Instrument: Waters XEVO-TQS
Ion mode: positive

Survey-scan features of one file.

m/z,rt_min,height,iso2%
178.535,4.90,6.5e6,-
340.843,4.90,5.9e6,-
266.368,4.93,3.9e7,-
284.703,4.93,1.7e7,-
284.388,4.93,1.4e7,-
190.759,4.93,1.4e7,-
190.822,4.93,1.3e7,-
190.696,4.93,1.3e7,-
191.074,4.93,1.3e7,-
191.137,4.93,1.2e7,-
268.006,4.93,1.1e7,-
190.381,4.93,9.8e6,-
268.132,4.93,8.9e6,-
267.565,4.93,8.9e6,-
189.625,4.93,8.6e6,-
268.195,4.93,8.2e6,-
190.003,4.93,8.1e6,-
190.318,4.93,7.9e6,-
189.688,4.93,7.9e6,-
189.436,4.93,7.5e6,-
320.807,4.93,7.2e6,-
340.906,4.93,6.2e6,-
283.947,4.96,2.5e7,-
284.010,4.96,2.2e7,-
283.506,4.96,2.2e7,-
284.073,4.96,2.2e7,-
283.884,4.96,2.2e7,-
283.569,4.96,2.1e7,-
283.632,4.96,2.1e7,-
284.136,4.96,1.8e7,-
112.882,4.96,1.8e7,-
284.766,4.96,1.7e7,-
284.892,4.96,1.7e7,-
284.955,4.96,1.7e7,-
284.325,4.96,1.7e7,-
285.018,4.96,1.6e7,-
284.829,4.96,1.6e7,-
284.514,4.96,1.6e7,-
284.451,4.96,1.6e7,-
284.577,4.96,1.6e7,-
284.640,4.96,1.6e7,-
285.081,4.96,1.5e7,-
190.507,4.96,1.3e7,-
190.570,4.96,1.2e7,-
191.200,4.96,7.8e6,-
189.940,4.96,7.8e6,-
259.626,4.96,7.4e6,-
259.500,4.96,7.3e6,-
190.129,4.96,6.6e6,-
320.933,4.96,6.4e6,-
112.945,5.00,2.0e7,-
112.693,5.00,1.9e7,-
112.819,5.00,1.8e7,-
112.630,5.00,1.8e7,-
112.567,5.00,1.8e7,-
112.756,5.00,1.8e7,-
113.008,5.00,1.7e7,-
112.504,5.00,1.7e7,-
284.199,5.00,1.5e7,-
190.885,5.00,1.4e7,-
112.377,5.00,1.4e7,-
113.071,5.00,1.2e7,-
285.144,5.00,1.2e7,-
190.066,5.00,8.0e6,-
189.877,5.00,8.0e6,-
189.562,5.00,7.8e6,-
320.617,5.00,7.2e6,-
320.744,5.00,7.1e6,-
189.499,5.00,6.9e6,-
321.059,5.00,6.6e6,-
190.255,5.00,6.5e6,-
259.437,5.00,6.4e6,-
321.122,5.00,5.8e6,-
112.440,5.03,1.4e7,-
112.314,5.03,1.2e7,-
259.815,5.03,1.0e7,-
259.752,5.03,1.0e7,-
259.941,5.03,1.0e7,-
112.251,5.03,9.9e6,-
260.067,5.03,9.6e6,-
260.004,5.03,8.9e6,-
259.689,5.03,8.7e6,-
260.130,5.03,8.6e6,-
259.878,5.03,8.3e6,-
259.563,5.03,7.6e6,-
113.134,5.03,7.3e6,-
320.996,5.03,7.1e6,-
214.765,5.03,7.0e6,-
214.639,5.03,6.9e6,-
320.555,5.03,6.8e6,-
214.828,5.03,6.7e6,-
214.891,5.03,6.6e6,-
260.193,5.03,6.1e6,-
215.017,5.03,5.9e6,-
215.080,5.03,5.0e6,-
320.365,5.03,4.7e6,-
320.302,5.03,4.2e6,-
290.689,5.06,7.2e6,-
259.374,5.06,6.9e6,-
206.826,5.06,6.6e6,-
122.648,5.06,6.4e6,-
214.954,5.06,6.3e6,-
122.711,5.06,6.1e6,-
122.585,5.06,6.1e6,-
122.837,5.06,6.0e6,-
458.856,5.06,5.8e6,-
280.608,5.06,5.8e6,-
290.122,5.06,5.7e6,-
122.963,5.06,5.7e6,-
122.900,5.06,5.6e6,-
206.763,5.06,5.5e6,-
123.026,5.06,5.5e6,-
206.574,5.06,5.4e6,-
122.333,5.06,5.3e6,-
280.482,5.06,5.1e6,-
280.356,5.06,5.0e6,-
280.419,5.06,5.0e6,-
122.396,5.06,4.6e6,-
280.230,5.06,4.5e6,-
290.563,5.10,9.7e6,-
290.815,5.10,9.6e6,-
290.374,5.10,9.4e6,-
290.437,5.10,8.7e6,-
290.500,5.10,8.6e6,-
290.626,5.10,8.6e6,-
290.752,5.10,8.5e6,-
290.878,5.10,8.3e6,-
290.311,5.10,7.9e6,-
290.248,5.10,6.8e6,-
290.941,5.10,6.6e6,-
458.667,5.10,6.3e6,-
290.185,5.10,6.2e6,-
458.730,5.10,5.6e6,-
206.637,5.10,5.6e6,-
122.459,5.10,5.6e6,-
280.167,5.10,5.2e6,-
458.919,5.10,5.1e6,-
458.793,5.13,5.4e6,-
362.266,5.16,5.6e6,-
174.377,5.20,2.5e6,-
239.653,5.23,3.1e6,-
460.746,5.23,2.2e6,-
268.132,5.26,1.6e6,-
459.612,5.30,2.9e6,-
460.683,5.30,2.0e6,-
126.932,5.40,3.0e6,-
460.872,5.40,2.1e6,-
388.162,5.43,2.2e6,-
388.225,5.43,2.1e6,-
387.847,5.43,2.1e6,-
168.265,5.50,3.7e6,-
460.809,5.50,2.4e6,-
263.533,5.50,2.0e6,-
133.044,5.50,1.9e6,-
326.288,5.53,3.2e6,-
293.902,5.53,3.1e6,-
326.351,5.53,3.1e6,-
331.392,5.53,2.6e6,-
293.713,5.57,3.1e6,-
293.965,5.57,2.8e6,-
388.288,5.57,2.4e6,-
294.028,5.57,2.3e6,-
293.650,5.57,2.2e6,-
132.855,5.57,1.7e6,-
112.819,5.60,2.1e7,-
113.008,5.60,2.0e7,-
112.945,5.60,2.0e7,-
113.071,5.60,1.9e7,-
112.756,5.60,1.8e7,-
112.882,5.60,1.8e7,-
113.134,5.60,1.8e7,-
112.630,5.60,1.7e7,-
112.693,5.60,1.6e7,-
113.197,5.60,1.5e7,-
112.504,5.60,1.4e7,-
112.567,5.60,1.4e7,-
113.260,5.60,1.4e7,-
112.440,5.60,1.1e7,-
94.987,5.60,9.6e6,-
94.924,5.60,9.0e6,-
95.050,5.60,8.4e6,-
94.861,5.60,8.4e6,-
94.672,5.60,8.2e6,-
113.323,5.60,8.1e6,-
94.609,5.60,8.0e6,-
94.798,5.60,8.0e6,-
94.735,5.60,7.4e6,-
95.176,5.60,6.7e6,-
95.113,5.60,6.6e6,-
94.546,5.60,6.4e6,-
95.239,5.60,6.1e6,-
94.483,5.60,5.4e6,-
94.420,5.60,5.2e6,-
293.776,5.60,3.1e6,-
334.605,5.60,2.4e6,-
264.037,5.60,2.1e6,-
113.386,5.63,4.3e6,-
327.107,5.63,2.7e6,-
82.953,5.63,2.4e6,-
214.891,5.67,2.0e7,-
